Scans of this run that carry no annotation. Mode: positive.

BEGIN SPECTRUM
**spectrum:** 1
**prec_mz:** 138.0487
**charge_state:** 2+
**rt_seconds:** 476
mz  Intensity
55.0299  2.3
57.0526  1.6
60.0443  2.0
61.0024  2.5
61.8770  1.5
63.0181  20.9
73.0840  1.5
80.0420  1.6
89.0424  3.7
91.0403  26.8
91.1078  8.9
95.0437  4.2
104.3225  1.4
110.0352  2.6
111.0387  6.8
120.0396  7.2
138.0498  100.0
151.8172  1.7
END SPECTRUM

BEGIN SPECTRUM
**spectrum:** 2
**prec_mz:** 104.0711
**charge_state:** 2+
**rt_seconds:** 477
mz  Intensity
56.0503  38.1
61.0114  100.0
END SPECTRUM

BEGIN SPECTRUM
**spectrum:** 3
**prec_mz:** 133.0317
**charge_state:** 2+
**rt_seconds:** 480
mz  Intensity
53.0394  4.9
57.0343  4.7
58.9958  10.9
61.0114  72.0
72.0036  5.0
74.9905  4.9
75.0271  4.9
77.0062  4.6
85.0114  7.9
85.0291  13.2
87.0270  100.0
87.1003  9.3
105.0011  5.3
105.0374  5.4
133.0320  47.9
END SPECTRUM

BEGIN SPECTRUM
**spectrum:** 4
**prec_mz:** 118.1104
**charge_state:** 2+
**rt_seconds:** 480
mz  Intensity
58.0659  100.0
59.0737  81.8
END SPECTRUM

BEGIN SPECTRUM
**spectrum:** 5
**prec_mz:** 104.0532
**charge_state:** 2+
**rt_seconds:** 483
mz  Intensity
56.0503  42.4
61.0114  100.0
END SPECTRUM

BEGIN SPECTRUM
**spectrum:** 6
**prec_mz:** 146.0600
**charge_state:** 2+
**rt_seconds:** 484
mz  Intensity
91.0549  28.7
117.0580  4.3
118.0655  100.0
146.0602  40.0
END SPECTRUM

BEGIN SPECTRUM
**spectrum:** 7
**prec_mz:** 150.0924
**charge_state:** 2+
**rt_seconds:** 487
mz  Intensity
56.0503  100.0
61.0114  61.5
74.0244  6.6
74.0608  6.9
87.0270  8.8
102.0555  24.1
104.0533  99.7
133.0319  69.0
END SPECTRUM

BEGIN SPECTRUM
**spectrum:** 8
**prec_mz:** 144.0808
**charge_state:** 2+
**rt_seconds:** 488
mz  Intensity
55.8406  3.7
61.2102  2.8
63.2810  2.6
63.7204  2.8
72.3638  2.9
82.3255  2.9
83.4911  3.1
90.0151  2.6
91.0548  3.7
102.0487  2.9
115.0550  5.6
117.0098  2.6
117.0585  2.4
117.0701  12.0
135.2167  2.6
144.0810  100.0
155.0602  3.3
END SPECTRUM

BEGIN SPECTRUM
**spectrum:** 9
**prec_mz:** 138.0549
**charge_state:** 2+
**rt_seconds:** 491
mz  Intensity
53.0391  0.8
57.0527  0.8
60.0443  1.0
61.0023  1.6
63.0181  11.7
65.0393  1.7
67.0547  0.7
76.9972  0.9
78.0343  1.0
79.0127  0.6
89.0247  1.1
89.0422  1.5
91.0403  14.5
92.0500  5.7
93.0578  2.5
94.0657  15.6
96.0447  2.6
108.0107  0.7
110.0605  8.7
138.0554  100.0
END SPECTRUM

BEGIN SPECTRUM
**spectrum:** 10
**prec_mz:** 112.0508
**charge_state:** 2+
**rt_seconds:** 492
mz  Intensity
67.0297  1.7
68.0139  1.6
69.0455  7.1
94.0405  3.8
95.0246  27.3
95.0609  1.2
112.0509  100.0
END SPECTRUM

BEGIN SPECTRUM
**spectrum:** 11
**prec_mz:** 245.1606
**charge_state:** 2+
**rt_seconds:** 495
mz  Intensity
60.0451  1.5
70.0659  23.5
71.0499  4.3
71.0611  14.1
72.0815  3.3
74.0243  2.0
88.0875  1.4
95.0243  2.4
96.0276  1.5
112.0510  30.2
113.0546  24.1
114.0916  1.8
115.0869  7.4
116.0710  4.1
127.0867  1.9
157.0972  11.3
158.0812  12.4
172.1081  1.8
175.1080  11.3
203.1512  3.9
214.1187  7.1
214.5557  3.2
214.5815  2.1
245.1610  100.0
END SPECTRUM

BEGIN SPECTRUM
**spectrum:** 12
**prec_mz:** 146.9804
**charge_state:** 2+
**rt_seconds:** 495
mz  Intensity
64.9280  64.2
70.6340  5.6
79.9565  7.0
96.6726  5.6
110.5700  6.9
123.9645  100.0
139.0951  6.9
168.2583  6.9
END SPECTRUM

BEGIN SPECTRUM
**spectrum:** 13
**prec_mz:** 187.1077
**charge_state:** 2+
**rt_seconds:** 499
mz  Intensity
70.0659  100.0
113.0002  17.8
187.1079  24.6
END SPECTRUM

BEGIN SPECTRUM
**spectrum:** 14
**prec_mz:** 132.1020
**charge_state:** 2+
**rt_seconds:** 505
mz  Intensity
58.3239  4.3
69.0344  9.4
86.0972  33.9
87.0447  100.0
114.0918  35.2
132.1021  63.8
END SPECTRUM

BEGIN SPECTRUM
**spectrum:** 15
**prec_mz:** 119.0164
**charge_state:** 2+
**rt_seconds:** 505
mz  Intensity
55.0188  17.5
58.0661  5.4
60.0771  5.5
61.0117  4.8
63.1823  4.6
73.0292  100.0
74.9907  47.0
75.0271  11.9
77.0063  88.9
119.0164  38.7
END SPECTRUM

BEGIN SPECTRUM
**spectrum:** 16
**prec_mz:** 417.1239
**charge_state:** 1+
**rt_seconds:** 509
mz  Intensity
134.0327  16.3
174.0387  100.0
211.9849  20.1
266.0746  67.9
END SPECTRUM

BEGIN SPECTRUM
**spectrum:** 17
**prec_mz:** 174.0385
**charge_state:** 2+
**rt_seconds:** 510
mz  Intensity
69.8129  0.7
75.8292  0.7
112.2334  0.8
115.0759  3.9
157.0885  0.8
174.0388  100.0
END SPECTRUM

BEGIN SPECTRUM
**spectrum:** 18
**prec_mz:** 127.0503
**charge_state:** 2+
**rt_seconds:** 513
mz  Intensity
81.0454  100.0
84.0815  5.6
127.0505  21.1
END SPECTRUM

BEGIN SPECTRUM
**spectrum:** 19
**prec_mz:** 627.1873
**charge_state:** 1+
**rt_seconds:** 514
mz  Intensity
174.0387  100.0
325.0884  86.2
END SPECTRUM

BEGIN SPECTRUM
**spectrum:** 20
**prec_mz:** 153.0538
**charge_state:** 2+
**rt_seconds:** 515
mz  Intensity
55.0300  11.9
56.0331  5.7
80.0250  4.7
82.0406  9.0
83.0438  8.5
93.0089  4.7
94.0126  4.9
108.0391  8.8
110.0354  37.0
110.0546  8.0
111.0320  10.5
111.0390  80.5
112.0510  7.7
128.0456  13.6
129.0497  25.7
135.0308  15.2
135.0499  6.9
136.0348  100.0
END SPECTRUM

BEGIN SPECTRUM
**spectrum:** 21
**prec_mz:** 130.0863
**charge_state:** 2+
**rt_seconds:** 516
mz  Intensity
56.0502  4.9
84.0814  100.0
130.0864  26.8
END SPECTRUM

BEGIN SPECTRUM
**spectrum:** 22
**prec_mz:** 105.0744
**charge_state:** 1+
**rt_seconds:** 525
mz  Intensity
58.0660  35.0
59.0693  100.0
105.0743  16.3
END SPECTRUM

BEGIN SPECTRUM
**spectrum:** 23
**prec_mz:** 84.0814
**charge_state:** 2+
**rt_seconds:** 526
mz  Intensity
56.0503  25.7
63.2634  1.8
67.0553  2.2
84.0815  100.0
99.5901  1.7
END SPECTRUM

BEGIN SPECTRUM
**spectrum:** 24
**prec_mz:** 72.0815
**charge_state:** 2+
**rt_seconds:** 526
mz  Intensity
53.0394  4.7
55.0550  100.0
56.0503  5.1
57.0581  28.2
72.0815  66.1
END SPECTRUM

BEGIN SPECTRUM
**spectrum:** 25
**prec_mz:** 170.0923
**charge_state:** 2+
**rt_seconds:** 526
mz  Intensity
56.0501  5.6
81.0452  4.1
83.0611  22.0
96.0689  9.0
97.0765  5.9
109.0765  14.7
124.0872  100.0
170.0926  51.1
END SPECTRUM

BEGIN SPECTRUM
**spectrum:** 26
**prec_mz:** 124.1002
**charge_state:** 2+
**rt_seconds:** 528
mz  Intensity
59.0684  21.8
77.0919  100.0
END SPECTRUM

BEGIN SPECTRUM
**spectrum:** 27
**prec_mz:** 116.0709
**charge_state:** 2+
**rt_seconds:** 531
mz  Intensity
70.0659  100.0
116.0710  15.2
END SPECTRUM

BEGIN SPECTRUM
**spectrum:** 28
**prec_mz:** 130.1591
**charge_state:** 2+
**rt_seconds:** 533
mz  Intensity
56.0503  4.8
84.0815  100.0
130.1591  4.7
END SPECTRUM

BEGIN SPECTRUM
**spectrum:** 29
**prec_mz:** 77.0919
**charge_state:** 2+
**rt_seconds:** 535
mz  Intensity
59.0684  100.0
61.0652  20.8
77.0920  50.9
END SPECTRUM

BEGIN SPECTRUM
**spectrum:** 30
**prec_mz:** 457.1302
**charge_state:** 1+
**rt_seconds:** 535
mz  Intensity
174.0388  87.0
306.0813  100.0
457.1286  11.6
END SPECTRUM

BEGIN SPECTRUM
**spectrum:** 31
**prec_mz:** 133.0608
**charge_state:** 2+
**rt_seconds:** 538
mz  Intensity
58.6746  12.3
59.6409  12.2
61.7580  12.5
72.0452  38.3
73.0405  34.7
88.3564  12.9
90.0558  100.0
100.5275  12.5
115.0503  74.6
152.5284  14.4
END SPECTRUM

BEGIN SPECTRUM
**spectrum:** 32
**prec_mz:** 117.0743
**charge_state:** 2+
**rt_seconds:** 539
mz  Intensity
70.0659  26.8
71.0692  100.0
117.0746  21.3
END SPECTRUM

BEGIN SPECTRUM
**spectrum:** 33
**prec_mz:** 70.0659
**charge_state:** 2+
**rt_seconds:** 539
mz  Intensity
68.0503  2.0
70.0659  100.0
END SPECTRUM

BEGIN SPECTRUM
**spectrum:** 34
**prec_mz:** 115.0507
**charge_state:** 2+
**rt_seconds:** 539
mz  Intensity
55.0189  21.0
65.7737  10.0
70.0295  22.4
72.0452  20.3
72.3326  9.3
73.0404  100.0
95.7125  8.6
97.7988  8.5
98.0241  19.5
115.0505  42.7
117.0358  9.7
END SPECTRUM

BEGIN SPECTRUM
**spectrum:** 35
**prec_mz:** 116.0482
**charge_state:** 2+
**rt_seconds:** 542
mz  Intensity
70.0659  100.0
END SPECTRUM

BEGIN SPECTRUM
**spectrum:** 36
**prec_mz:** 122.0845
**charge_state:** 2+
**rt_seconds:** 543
mz  Intensity
75.0763  100.0
122.0847  19.4
END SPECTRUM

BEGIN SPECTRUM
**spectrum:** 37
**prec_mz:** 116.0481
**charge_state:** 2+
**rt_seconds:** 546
mz  Intensity
70.0658  100.0
END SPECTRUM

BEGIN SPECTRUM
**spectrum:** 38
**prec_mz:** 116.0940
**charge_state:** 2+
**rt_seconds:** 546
mz  Intensity
70.0659  100.0
END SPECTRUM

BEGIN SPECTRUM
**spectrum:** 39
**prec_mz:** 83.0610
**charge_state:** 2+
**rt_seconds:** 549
mz  Intensity
55.5728  61.3
59.6290  64.8
62.6575  75.8
76.6673  62.8
79.9078  58.9
83.0609  100.0
END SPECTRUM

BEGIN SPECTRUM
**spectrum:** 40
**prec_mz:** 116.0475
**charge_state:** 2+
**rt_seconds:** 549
mz  Intensity
70.0658  100.0
END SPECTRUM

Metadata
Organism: Mus musculus
Mass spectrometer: Thermo Q Exactive HF hybrid Orbitrap
Sample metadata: method: HILIC; SeQuant ZIC-pHILIC (150 x 2.1mm, 5um); strain: C57BL/6J; extract: 80% methanol; time: postnatal day 10; material: Retina; health: hyperglycemia-associated retinopathy (phase I ROP model); treatment: streptozotocin 50 mg/kg/day i.p. P1-P9
Data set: Postnatal hyperglycemia alters amino acid profile in retinas
